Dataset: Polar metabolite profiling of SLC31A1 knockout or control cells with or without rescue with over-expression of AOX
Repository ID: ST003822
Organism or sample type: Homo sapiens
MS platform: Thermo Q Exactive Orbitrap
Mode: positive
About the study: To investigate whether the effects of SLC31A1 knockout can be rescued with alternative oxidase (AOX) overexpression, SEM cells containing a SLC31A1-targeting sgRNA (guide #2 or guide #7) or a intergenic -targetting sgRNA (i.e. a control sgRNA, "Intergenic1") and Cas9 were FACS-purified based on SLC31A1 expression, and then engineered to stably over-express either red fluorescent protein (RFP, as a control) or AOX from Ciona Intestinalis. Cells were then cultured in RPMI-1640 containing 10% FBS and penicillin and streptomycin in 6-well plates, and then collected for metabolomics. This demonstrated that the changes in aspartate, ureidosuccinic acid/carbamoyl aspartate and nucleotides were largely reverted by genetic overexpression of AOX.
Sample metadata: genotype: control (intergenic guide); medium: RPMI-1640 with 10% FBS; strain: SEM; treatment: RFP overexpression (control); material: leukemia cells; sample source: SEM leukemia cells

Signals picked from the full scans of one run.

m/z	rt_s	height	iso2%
168.123	797	3.4e4	-
514.103	797	3.0e4	-
654.129	799	4.9e4	-
367.093	799	4.8e4	-
194.045	801	2.5e5	-
380.129	801	6.9e4	-
385.072	801	5.3e4	-
660.170	801	4.7e4	-
988.642	801	4.1e4	-
362.029	801	4.0e4	-
176.034	801	4.0e4	-
73.902	801	2.8e4	-
129.018	801	2.7e4	-
400.053	801	2.6e4	-
276.071	802	2.7e5	-
212.055	802	1.8e5	-
286.055	802	1.6e5	-
258.061	802	1.3e5	-
339.102	802	6.4e4	-
322.056	802	5.4e4	-
240.050	802	4.7e4	-
322.095	802	4.3e4	-
687.104	802	4.2e4	-
166.050	802	4.0e4	-
382.014	802	3.6e4	-
425.139	802	3.3e4	-
365.008	802	2.6e4	-
152.034	802	2.5e4	-
156.029	802	2.5e4	-
407.054	802	2.5e4	-
366.039	804	2.5e5	-
456.098	804	9.5e4	-
388.022	804	4.0e4	-
344.080	804	2.9e4	-
403.048	804	2.7e4	-
461.054	805	3.2e4	-
443.042	807	2.6e4	-
481.082	808	9.1e4	-
192.138	808	2.6e4	-
828.253	808	2.5e4	-
246.181	810	9.8e4	-
84.081	816	3.4e4	-
154.130	816	2.9e4	-
154.124	818	1.2e5	-
90.094	818	5.6e4	-
136.100	818	5.4e4	-
349.039	821	1.1e5	-
412.071	821	6.6e4	-
199.091	821	4.9e4	-
628.131	821	2.7e4	-
366.065	822	3.7e5	-
371.021	822	1.9e5	-
386.995	822	5.6e4	-
393.003	824	6.1e4	-
394.096	824	4.0e4	-
331.029	824	3.1e4	-
779.421	824	3.1e4	-
419.043	825	3.0e4	-
313.018	825	2.7e4	-
145.170	825	2.6e4	-
221.003	827	4.1e4	-
432.097	827	2.9e4	-
202.108	827	2.8e4	-
70.065	835	1.1e5	-
714.638	835	4.9e4	-
128.071	835	3.3e4	-
188.129	835	2.9e4	-
343.026	836	1.1e5	-
560.106	836	7.5e4	-
401.031	836	6.4e4	-
445.977	836	3.8e4	-
396.076	836	3.7e4	-
489.087	836	3.0e4	-
565.062	836	2.6e4	-
321.044	838	6.2e4	-
185.118	838	6.0e4	-
175.106	838	5.2e4	-
627.117	838	4.4e4	-
186.197	839	6.3e4	-
126.128	839	3.0e4	-
150.055	839	3.0e4	-
169.170	839	2.7e4	-
447.346	839	2.4e4	-
175.111	841	2.8e5	-
175.108	841	1.2e5	-
175.180	841	1.1e5	-
175.090	841	5.1e4	-
116.107	841	3.5e4	-
207.124	841	3.2e4	-
484.092	841	3.0e4	-
123.080	841	2.8e4	-
175.125	842	2.0e5	-
238.115	842	6.7e4	-
281.029	842	5.8e4	-
185.134	842	5.1e4	-
434.333	842	3.1e4	-
211.169	842	3.1e4	-
185.194	842	3.1e4	-
118.065	842	3.0e4	-
480.097	842	2.9e4	-
714.888	842	2.9e4	-
209.154	842	2.8e4	-
227.212	842	2.5e4	-
130.098	844	3.6e5	-
219.083	844	1.6e5	-
253.096	844	1.0e5	-
185.136	844	8.5e4	-
157.108	844	7.1e4	-
75.075	844	5.7e4	-
73.063	844	3.8e4	-
214.180	844	3.4e4	-
779.512	844	3.4e4	-
245.194	844	3.2e4	-
460.203	844	3.0e4	-
156.102	844	2.9e4	-
156.138	844	2.9e4	-
147.055	844	2.8e4	-
172.097	844	2.8e4	-
237.170	844	2.7e4	-
119.090	844	2.5e4	-
175.113	845	3.5e5	-
113.107	845	2.8e5	-
70.065	845	2.1e5	-
152.047	845	1.7e5	-
175.057	845	1.1e5	-
138.105	845	1.0e5	-
213.075	845	5.3e4	-
187.131	845	4.8e4	-
208.060	845	4.5e4	-
179.064	845	4.1e4	-
185.165	845	3.8e4	-
98.096	845	3.6e4	-
227.184	845	3.4e4	-
185.060	845	3.3e4	-
235.057	845	3.2e4	-
371.211	845	3.1e4	-
156.150	845	2.6e4	-
207.109	847	1.3e5	-
218.186	847	7.1e4	-
175.103	847	4.2e4	-
73.065	847	3.4e4	-
154.050	847	2.9e4	-
174.205	847	2.7e4	-
88.076	848	3.8e5	-
175.112	848	2.9e5	-
184.130	848	1.7e5	-
167.104	848	1.1e5	-
199.181	848	1.0e5	-
175.129	848	9.2e4	-
229.091	848	4.9e4	-
179.091	848	4.8e4	-
311.179	848	4.6e4	-
74.023	848	4.1e4	-
166.086	848	3.7e4	-
277.200	848	3.4e4	-
87.079	848	2.9e4	-
180.074	848	2.5e4	-
131.101	848	2.4e4	-
116.071	850	1.3e5	-
185.120	850	8.7e4	-
175.059	850	6.8e4	-
177.119	850	3.4e4	-
82.014	850	3.2e4	-
122.084	850	3.1e4	-
827.918	850	2.9e4	-
237.081	850	2.8e4	-
185.119	851	8.8e4	-
193.144	851	4.3e4	-
219.109	851	4.0e4	-
177.126	851	3.8e4	-
169.086	851	2.6e4	-
102.055	853	3.8e5	-
141.139	853	9.4e4	-
163.075	853	4.3e4	-
436.341	853	3.0e4	-
710.217	853	2.8e4	-
87.092	853	2.8e4	-
195.088	855	4.2e4	-
153.091	855	2.9e4	-
521.063	856	6.6e4	-
509.076	856	3.1e4	-
198.185	856	2.5e4	-
239.128	858	3.0e4	-
186.149	858	2.5e4	-
526.104	864	8.8e4	-
212.212	865	7.2e4	-
160.133	865	2.4e4	-
531.060	867	5.6e4	-
212.165	867	3.2e4	-
294.227	870	3.4e4	-
284.196	872	4.6e4	-
489.049	872	2.7e4	-
189.135	873	8.7e4	-
419.062	873	5.2e4	-
241.155	873	4.2e4	-
289.248	876	2.9e4	-
456.938	882	9.9e4	-
472.911	884	2.8e4	-
257.933	889	6.2e4	-
343.026	889	2.5e4	-
